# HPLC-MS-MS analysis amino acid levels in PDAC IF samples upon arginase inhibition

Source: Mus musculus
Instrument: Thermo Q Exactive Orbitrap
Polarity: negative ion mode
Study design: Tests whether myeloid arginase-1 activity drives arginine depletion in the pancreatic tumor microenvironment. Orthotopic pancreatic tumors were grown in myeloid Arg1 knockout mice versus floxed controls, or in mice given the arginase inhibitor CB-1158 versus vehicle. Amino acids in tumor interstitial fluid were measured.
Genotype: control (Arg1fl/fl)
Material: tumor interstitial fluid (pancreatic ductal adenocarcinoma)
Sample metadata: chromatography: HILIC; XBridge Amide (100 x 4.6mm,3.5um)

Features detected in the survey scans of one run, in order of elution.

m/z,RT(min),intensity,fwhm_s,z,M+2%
173.118,3.99,3.2e4,14,-,-
173.082,3.99,2.7e4,18,-,-
233.012,3.99,2.4e4,8,-,-
281.116,4.01,1.7e5,14,1,-
331.205,4.01,1.6e5,14,1,32
455.013,4.01,1.3e5,8,-,-
303.173,4.01,1.2e5,11,-,-
169.878,4.01,6.8e4,11,-,-
305.189,4.01,6.5e4,9,-,-
257.213,4.01,6.2e4,17,-,-
315.101,4.01,5.7e4,14,-,-
419.317,4.01,4.7e4,9,-,-
219.139,4.01,4.1e4,8,-,-
106.041,4.01,2.5e4,12,-,-
291.145,4.04,1.7e5,13,-,-
68.996,4.04,1.7e5,11,-,-
417.156,4.04,1.5e5,11,1,-
281.212,4.04,1.4e5,9,-,-
359.223,4.04,9.0e4,12,1,-
255.197,4.04,7.6e4,15,-,-
404.016,4.04,6.8e4,15,-,-
477.177,4.04,5.4e4,15,-,-
207.139,4.04,2.9e4,11,-,-
117.929,4.04,2.6e4,16,-,-
471.348,4.04,2.5e4,8,-,-
116.907,4.06,6.4e5,13,-,-
118.904,4.06,5.3e5,13,-,-
447.135,4.06,5.2e5,9,1,-
160.897,4.06,5.0e5,13,-,-
120.901,4.06,1.8e5,13,-,-
164.891,4.06,1.4e5,13,-,-
315.173,4.06,1.1e5,9,-,-
257.176,4.06,1.0e5,11,-,-
453.133,4.06,7.7e4,11,-,-
337.169,4.06,6.0e4,9,-,-
309.156,4.06,5.6e4,9,-,-
361.187,4.06,5.6e4,6,-,-
175.149,4.06,4.9e4,9,-,-
377.174,4.06,4.4e4,8,-,-
231.124,4.06,3.8e4,6,-,-
317.171,4.06,3.1e4,6,-,-
361.239,4.09,2.8e5,9,1,-
277.158,4.09,2.7e5,10,1,35
339.158,4.09,1.1e5,9,-,-
118.041,4.09,1.0e5,13,-,-
323.184,4.09,1.0e5,9,-,-
217.018,4.09,7.8e4,13,-,-
379.216,4.09,6.1e4,8,-,-
148.907,4.09,4.9e4,16,-,-
173.987,4.09,4.2e4,11,-,-
361.200,4.09,3.8e4,8,-,-
125.900,4.09,3.3e4,9,-,-
393.301,4.09,3.0e4,9,-,-
119.039,4.09,2.7e4,38,-,-
101.061,4.09,2.5e4,15,-,-
196.994,4.09,2.5e4,7,-,-
162.894,4.11,5.0e5,13,-,-
183.139,4.11,1.6e5,13,-,-
146.908,4.11,1.2e5,12,-,-
178.881,4.11,8.5e4,9,-,-
483.370,4.11,7.9e4,8,-,-
157.872,4.11,7.4e4,10,-,-
60.020,4.11,5.2e4,19,-,-
180.879,4.11,4.5e4,6,-,-
341.270,4.11,3.6e4,9,-,-
218.997,4.11,3.6e4,9,-,-
150.056,4.11,3.0e4,19,-,-
207.012,4.14,4.1e5,10,1,-
360.715,4.14,3.0e5,12,-,-
362.715,4.14,2.9e5,12,-,-
293.176,4.14,2.7e5,9,1,-
481.354,4.14,2.2e5,7,1,-
468.932,4.14,1.7e5,9,-,-
155.874,4.14,1.5e5,12,-,-
149.134,4.14,1.5e5,10,-,-
209.118,4.14,1.4e5,10,-,-
335.154,4.14,1.0e5,7,-,-
165.129,4.14,5.9e4,9,-,-
207.103,4.14,5.9e4,16,-,-
450.359,4.14,5.6e4,7,-,-
391.286,4.14,4.4e4,16,-,-
329.152,4.14,3.2e4,7,-,-
174.099,4.14,3.0e4,62,-,-
154.051,4.14,2.7e4,9,-,-
194.989,4.14,2.4e4,12,-,-
275.142,4.16,5.8e5,9,1,31
193.123,4.16,4.6e5,10,1,-
163.113,4.16,3.0e5,9,1,-
479.338,4.16,2.9e5,7,-,-
337.142,4.16,2.5e5,10,-,-
279.124,4.16,2.4e5,9,1,-
321.169,4.16,2.0e5,9,-,-
208.935,4.16,1.6e5,9,-,-
377.200,4.16,9.0e4,9,-,-
269.139,4.16,8.9e4,12,-,-
247.810,4.16,7.9e4,6,-,-
156.998,4.16,7.5e4,16,-,-
283.108,4.16,7.1e4,9,-,-
195.066,4.16,5.5e4,13,-,-
297.125,4.16,5.4e4,7,-,-
313.098,4.16,5.2e4,6,-,-
181.051,4.16,4.3e4,9,-,-
277.130,4.16,3.6e4,9,-,-
109.041,4.16,2.3e4,15,-,-
149.024,4.16,2.3e4,51,-,-
265.181,4.18,3.8e5,15,1,-
227.165,4.18,1.8e5,10,-,-
225.008,4.18,1.4e5,9,-,-
316.739,4.18,1.3e5,7,-,-
429.302,4.18,1.3e5,9,1,-
315.197,4.18,9.3e4,14,-,-
255.088,4.18,7.4e4,6,-,-
355.140,4.18,7.2e4,9,-,-
278.995,4.18,7.2e4,7,-,-
229.181,4.18,7.1e4,10,-,-
449.151,4.18,6.7e4,13,-,-
263.165,4.18,5.7e4,15,-,-
489.323,4.18,5.1e4,6,-,-
185.028,4.18,5.1e4,9,-,-
267.101,4.18,4.8e4,13,-,-
271.119,4.18,4.7e4,7,-,-
139.051,4.18,2.8e4,19,-,-
160.936,4.18,2.6e4,12,-,-
313.239,4.21,3.7e5,9,1,-
157.087,4.21,3.0e5,9,-,-
188.112,4.21,1.7e5,7,-,-
224.804,4.21,1.5e5,9,-,-
226.801,4.21,1.1e5,6,-,-
422.328,4.21,8.6e4,6,-,-
459.133,4.21,6.2e4,6,-,-
413.182,4.21,6.2e4,6,-,-
133.992,4.21,5.8e4,16,-,-
161.097,4.21,5.4e4,7,-,-
215.838,4.21,4.9e4,7,-,-
419.185,4.21,4.5e4,7,-,-
191.108,4.21,3.9e4,19,-,-
331.096,4.21,3.7e4,7,-,-
181.992,4.21,3.6e4,6,-,-
136.892,4.23,5.9e5,7,-,-
236.078,4.23,5.7e5,9,1,9
248.080,4.23,4.9e5,7,2,-
155.108,4.23,2.6e5,10,-,-
483.177,4.23,2.1e5,9,-,-
135.895,4.23,1.8e5,7,-,-
167.020,4.23,1.7e5,7,-,-
147.118,4.23,1.3e5,9,-,-
244.138,4.23,1.3e5,7,-,-
467.203,4.23,1.1e5,7,-,-
349.216,4.23,9.5e4,10,-,-
497.167,4.23,8.6e4,6,-,-
132.900,4.23,8.1e4,6,-,-
99.009,4.23,7.2e4,22,-,-
306.192,4.23,7.1e4,7,-,-
288.182,4.23,7.0e4,9,-,-
481.188,4.23,6.1e4,6,-,-
273.126,4.23,6.0e4,6,-,-
227.041,4.23,5.1e4,10,-,-
463.343,4.23,3.6e4,7,-,-
369.184,4.23,2.6e4,6,-,-
167.108,4.26,2.6e5,9,-,-
385.174,4.26,8.9e4,7,-,-
251.142,4.26,6.1e4,7,-,-
125.900,4.26,6.0e4,10,-,-
282.148,4.26,5.5e4,10,-,-
311.127,4.26,5.3e4,9,-,-
235.134,4.26,2.7e4,6,-,-
357.156,4.28,6.7e5,9,1,-
185.118,4.28,6.1e5,7,1,-
211.134,4.28,5.0e5,7,1,-
253.145,4.28,3.6e5,7,1,-
149.001,4.28,3.5e5,19,-,-
163.077,4.28,2.3e5,9,-,-
311.223,4.28,2.2e5,17,1,-
171.012,4.28,1.6e5,9,-,-
353.234,4.28,1.3e5,9,-,-
249.126,4.28,1.2e5,7,-,-
462.299,4.28,1.1e5,7,-,-
383.244,4.28,9.9e4,7,-,-
301.159,4.28,9.4e4,7,-,-
183.103,4.28,8.8e4,10,-,-
285.207,4.28,8.7e4,9,-,-
201.150,4.28,8.5e4,11,-,-
359.190,4.28,8.5e4,6,-,-
393.169,4.28,8.5e4,6,-,-
199.134,4.28,8.3e4,17,-,-
241.072,4.28,8.0e4,9,-,-
480.310,4.28,7.8e4,6,-,-
283.192,4.28,7.7e4,9,-,-
252.161,4.28,7.0e4,6,-,-
478.294,4.28,6.9e4,6,-,-
225.017,4.28,6.3e4,14,-,-
179.071,4.28,6.1e4,10,-,-
281.176,4.28,6.0e4,7,-,-
458.349,4.28,6.0e4,7,-,-
379.249,4.28,6.0e4,7,-,-
228.160,4.28,6.0e4,9,-,-
121.102,4.28,5.8e4,9,-,-
389.210,4.28,5.7e4,6,-,-
309.207,4.28,5.5e4,11,-,-
457.332,4.28,5.3e4,7,-,-
